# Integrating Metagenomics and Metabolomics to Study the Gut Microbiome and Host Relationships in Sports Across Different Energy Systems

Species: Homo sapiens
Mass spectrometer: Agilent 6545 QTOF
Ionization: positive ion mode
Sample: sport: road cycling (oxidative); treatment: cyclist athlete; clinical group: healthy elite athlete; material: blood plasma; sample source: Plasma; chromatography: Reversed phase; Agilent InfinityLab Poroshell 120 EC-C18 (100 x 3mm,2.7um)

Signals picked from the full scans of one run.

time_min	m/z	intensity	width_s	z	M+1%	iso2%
1.05	127.050	1.1e3	6	-	-	-
1.07	166.072	3.0e3	7	-	-	-
1.09	93.984	1.6e3	11	-	-	-
1.14	148.040	1.1e3	5	-	-	-
1.15	134.071	1.3e3	25	-	-	-
1.15	158.963	1.2e3	9	-	-	-
1.17	151.062	5.4e3	8	1	11	-
1.17	110.036	2.0e3	6	-	-	-
1.18	84.938	1.4e3	10	-	-	-
1.18	294.154	1.1e3	8	-	-	-
1.20	137.046	1.7e3	7	-	-	-
1.20	276.145	1.3e3	9	-	-	-
1.22	97.008	1.5e3	20	-	-	-
1.25	132.088	6.0e3	26	-	-	-
1.30	367.151	2.2e3	6	-	-	-
1.30	247.108	1.6e3	16	-	-	-
1.30	170.914	1.6e3	50	-	-	-
1.30	130.050	1.5e3	14	-	-	-
1.32	154.061	1.5e3	7	-	-	-
1.33	120.045	5.2e3	7	-	-	-
1.33	112.051	3.2e3	8	-	-	-
1.33	174.055	1.6e3	7	-	-	-
1.33	132.044	1.3e3	4	-	-	-
1.35	146.060	7.4e3	7	1	10	-
1.35	136.076	5.9e3	6	1	12	-
1.35	192.066	2.0e3	7	-	-	-
1.35	73.938	1.4e3	5	-	-	-
1.35	104.050	1.2e3	7	-	-	-
1.35	240.103	1.1e3	6	-	-	-
1.37	160.085	7.0e3	19	-	-	-
1.37	117.057	3.0e3	7	-	-	-
1.37	209.092	2.8e3	7	-	-	-
1.37	119.091	1.5e3	7	-	-	-
1.37	99.958	1.4e3	49	-	-	-
1.38	105.070	6.2e3	6	1	14	36
1.38	121.065	3.5e3	14	-	-	-
1.38	104.076	2.3e3	6	-	-	-
1.38	104.086	1.2e3	5	-	-	-
1.40	121.105	6.5e3	7	-	-	-
1.40	511.089	3.6e3	6	1	25	-
1.40	104.069	3.0e3	7	-	-	-
1.40	149.060	2.2e3	5	-	-	-
1.40	520.202	1.2e3	4	-	-	-
1.42	79.054	2.9e3	6	-	-	-
1.42	349.020	1.1e3	9	-	-	-
1.43	119.088	1.5e3	10	-	-	-
1.45	137.045	1.3e3	4	-	-	-
1.45	317.085	1.2e3	20	-	-	-
1.47	67.998	1.3e3	14	-	-	-
1.47	72.961	1.3e3	395	-	-	-
1.48	88.932	6.9e3	132	-	-	-
1.50	311.124	1.3e3	8	-	-	-
1.50	294.120	1.0e3	8	-	-	-
1.52	70.942	2.5e3	9	-	-	-
1.52	165.055	1.3e3	19	-	-	-
1.58	116.974	1.7e3	6	-	-	-
1.61	93.984	2.1e3	18	-	-	-
1.61	117.935	1.4e3	17	-	-	-
1.61	302.037	1.1e3	5	-	-	-
1.65	220.119	2.7e3	7	-	-	-
1.66	106.943	2.9e3	60	-	-	-
1.66	202.108	1.6e3	9	-	-	-
1.66	140.951	1.5e3	7	-	-	-
1.66	184.097	1.3e3	5	-	-	-
1.66	79.006	1.2e3	40	-	-	-
1.66	91.956	1.1e3	8	-	-	-
1.68	55.935	3.1e3	20	-	-	-
1.70	181.072	6.2e3	7	-	-	-
1.70	290.160	2.9e3	8	-	-	-
1.70	138.066	1.6e3	7	-	-	-
1.73	73.945	6.1e3	64	-	-	-
1.73	252.072	1.1e3	8	-	-	-
1.75	72.954	2.3e3	377	-	-	-
1.75	100.956	1.5e3	6	-	-	-
1.75	111.092	1.2e3	11	-	-	-
1.75	130.966	1.0e3	21	-	-	-
1.76	132.077	2.2e3	4	-	-	-
1.78	384.115	3.1e3	7	1	15	-
1.80	180.088	4.8e3	8	-	-	-
1.85	173.081	2.4e3	4	-	-	-
1.86	233.156	1.2e3	6	-	-	-
1.86	144.102	1.2e3	8	-	-	-
1.86	235.092	1.2e3	16	-	-	-
1.86	84.938	1.0e3	12	-	-	-
1.88	89.940	2.2e3	22	-	-	-
1.88	313.141	1.1e3	5	-	-	-
1.93	118.098	1.2e3	33	-	-	-
1.99	98.060	3.5e3	7	-	-	-
1.99	56.942	1.2e3	38	-	-	-
2.01	232.155	5.0e3	6	-	-	-
2.06	105.935	4.6e3	63	-	-	-
2.06	353.267	1.4e3	12	-	-	-
2.08	99.959	1.5e3	56	-	-	-
2.16	195.113	4.2e3	5	-	-	-
2.16	161.039	2.6e3	5	-	-	-
2.16	143.028	2.5e3	4	-	-	-
2.18	113.964	4.4e3	9	-	-	-
2.18	171.023	1.5e3	8	-	-	-
2.18	118.943	1.4e3	15	-	-	-
2.18	261.092	1.3e3	4	-	-	-
2.19	117.935	1.4e3	25	-	-	-
2.21	116.972	1.1e3	11	-	-	-
2.22	106.992	3.0e3	21	-	-	-
2.22	97.953	1.3e3	15	-	-	-
2.24	119.089	1.4e3	14	-	-	-
2.27	87.924	1.6e3	34	-	-	-
2.29	79.006	1.1e3	21	-	-	-
2.32	90.903	1.0e3	20	-	-	-
2.34	156.974	1.1e3	10	-	-	-
2.34	116.975	1.1e3	23	-	-	-
2.36	181.072	7.0e3	6	1	12	-
2.36	124.051	5.6e3	5	-	-	-
2.36	71.949	1.1e3	8	-	-	-
2.37	122.054	1.7e3	11	-	-	-
2.37	76.944	1.1e3	6	-	-	-
2.42	81.938	4.4e3	128	-	-	-
2.46	103.054	4.6e3	6	-	-	-
2.46	463.106	3.8e3	4	1	27	-
2.46	140.049	1.9e3	4	-	-	-
2.46	104.050	1.2e3	5	-	-	-
2.47	189.100	5.7e3	5	-	-	-
2.47	127.054	5.1e3	5	-	-	-
2.47	550.099	4.6e3	5	1	21	-
2.47	116.049	4.5e3	5	-	-	-
2.47	157.076	3.7e3	4	-	-	-
2.47	105.070	3.4e3	5	-	-	-
2.47	128.049	2.6e3	4	-	-	-
2.47	147.077	2.3e3	4	-	-	-
2.47	409.187	2.1e3	4	-	-	-
2.47	147.086	2.0e3	6	-	-	-
2.47	243.052	1.8e3	6	-	-	-
2.47	637.235	1.8e3	4	1	37	-
2.47	158.084	1.8e3	6	-	-	-
2.47	227.080	1.8e3	7	-	-	-
2.47	145.108	1.7e3	5	-	-	-
2.47	754.190	1.6e3	4	1	69	-
2.47	116.070	1.3e3	5	-	-	-
2.47	128.061	1.3e3	5	-	-	-
2.49	77.039	2.7e3	6	-	-	-
2.49	141.057	2.2e3	5	-	-	-
2.51	303.023	1.3e3	41	-	-	-
2.54	97.008	2.1e3	4	-	-	-
2.54	188.096	1.8e3	3	-	-	-
2.54	100.957	1.3e3	20	-	-	-
2.55	77.941	1.6e3	8	-	-	-
2.57	101.940	1.2e3	12	-	-	-
2.59	71.940	2.6e3	72	-	-	-
2.59	114.948	1.0e3	13	-	-	-
2.60	96.937	1.1e3	14	-	-	-
2.64	959.964	1.8e3	21	-	-	-
2.67	261.144	1.2e3	4	-	-	-
2.70	132.044	2.8e3	4	-	-	-
2.70	206.917	1.2e3	8	-	-	-
2.70	102.013	1.1e3	8	-	-	-
2.79	99.967	1.3e3	349	-	-	-
2.79	173.039	1.1e3	5	-	-	-
2.79	275.049	1.1e3	4	-	-	-
2.80	302.196	1.8e3	9	-	-	-
2.80	485.359	1.7e3	26	1	47	-
2.82	102.091	2.3e3	22	-	-	-
2.82	121.072	1.6e3	124	-	-	-
2.82	73.938	1.4e3	10	-	-	-
2.84	244.154	2.5e3	4	-	-	-
2.88	117.935	1.6e3	9	-	-	-
2.90	134.060	2.3e3	5	-	-	-
2.90	132.044	1.5e3	6	-	-	-
2.90	133.052	1.3e3	6	-	-	-
2.92	71.929	4.4e3	96	-	-	-
2.95	247.144	6.9e3	4	-	-	-
2.95	143.073	5.2e3	4	-	-	-
2.95	170.060	2.7e3	4	-	-	-
2.95	115.054	2.4e3	6	-	-	-
2.95	160.074	2.2e3	22	-	-	-
2.95	142.065	1.5e3	7	-	-	-
2.95	117.057	1.5e3	6	-	-	-
3.02	247.092	1.6e3	7	-	-	-
3.03	120.081	1.7e3	4	-	-	-
3.03	75.974	1.1e3	13	-	-	-
3.03	90.958	1.1e3	35	-	-	-
3.10	225.132	1.2e3	8	-	-	-
3.12	246.170	5.5e3	4	-	-	-
3.12	165.055	1.6e3	25	-	-	-
3.15	158.987	1.1e3	7	-	-	-
3.17	195.088	7.5e3	4	-	-	-
3.17	138.066	5.3e3	4	-	-	-
3.18	99.958	1.5e3	88	-	-	-
3.20	112.100	1.6e3	13	-	-	-
3.21	105.034	4.9e3	5	-	-	-
3.21	102.092	3.2e3	13	-	-	-
3.21	102.947	1.5e3	8	-	-	-
3.21	105.045	1.5e3	5	-	-	-
3.21	246.188	1.1e3	6	-	-	-
3.23	77.039	6.1e3	5	-	-	-
3.23	95.049	1.3e3	5	-	-	-
3.25	123.117	2.6e3	9	-	-	-
3.25	302.197	1.2e3	17	-	-	-
3.26	293.192	2.0e3	10	-	-	-
3.26	193.139	1.6e3	7	-	-	-
3.26	402.211	1.5e3	11	-	-	-
3.28	202.107	3.2e3	9	-	-	-
